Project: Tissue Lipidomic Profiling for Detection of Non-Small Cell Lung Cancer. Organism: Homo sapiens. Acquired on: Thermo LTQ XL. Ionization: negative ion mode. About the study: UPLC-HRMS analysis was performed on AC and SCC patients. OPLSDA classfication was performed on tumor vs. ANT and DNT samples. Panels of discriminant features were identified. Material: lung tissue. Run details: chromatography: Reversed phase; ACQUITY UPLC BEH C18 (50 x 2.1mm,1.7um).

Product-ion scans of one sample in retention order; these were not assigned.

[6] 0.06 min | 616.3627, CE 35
x = { 68.0771,97.9802,112.8613,474.7297 };
I = { 633,617,712,999 };

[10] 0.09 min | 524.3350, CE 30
x = { 63.9794,86.8798,96.8604,154.1315,166.9946,178.0881,454.7624 };
I = { 756,936,766,920,982,903,999 };

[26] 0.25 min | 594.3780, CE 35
x = { 113.1082,169.9516,290.8454,332.9329,448.1876,507.9832 };
I = { 999,997,929,835,930,992 };

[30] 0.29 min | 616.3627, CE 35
x = { 93.9416,115.0301,123.9250,500.3396,580.8530,591.6351 };
I = { 760,779,773,901,870,999 };

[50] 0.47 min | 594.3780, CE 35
x = { 75.9935,92.9265,94.9236,162.1350,212.8399,213.9459,323.1131 };
I = { 182,999,411,241,248,233,262 };

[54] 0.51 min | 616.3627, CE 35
x = { 92.9265,94.9234,107.9107,115.1284,157.0609,489.2019,499.3239 };
I = { 999,415,277,285,297,312,366 };

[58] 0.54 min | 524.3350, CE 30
x = { 54.0350,92.9265,94.9234,124.0057,128.0667,303.1235,434.1185 };
I = { 396,999,601,450,444,478,513 };

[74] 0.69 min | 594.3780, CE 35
x = { 53.9093,58.0769,133.9663,161.0385,177.0420,349.4228,463.4608,470.7941 };
I = { 609,689,707,855,742,919,999,903 };

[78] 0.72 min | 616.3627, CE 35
x = { 158.0063,402.9210,426.2457,533.1065 };
I = { 930,999,993,917 };

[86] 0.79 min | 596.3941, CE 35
x = { 66.8914,84.0590,126.9645,152.9946,241.0100,279.2328,280.2352,328.6916,426.9179 };
I = { 386,436,448,984,445,468,999,498,527 };

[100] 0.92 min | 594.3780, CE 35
x = { 59.9946,64.0333,279.6972,281.1437,306.0165,349.7300,407.8018,442.7906,454.8415 };
I = { 688,749,773,835,984,925,999,842,969 };

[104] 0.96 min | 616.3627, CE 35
x = { 131.1636,182.0556,209.2261,212.0668,269.7029,567.8278 };
I = { 410,896,444,999,519,538 };
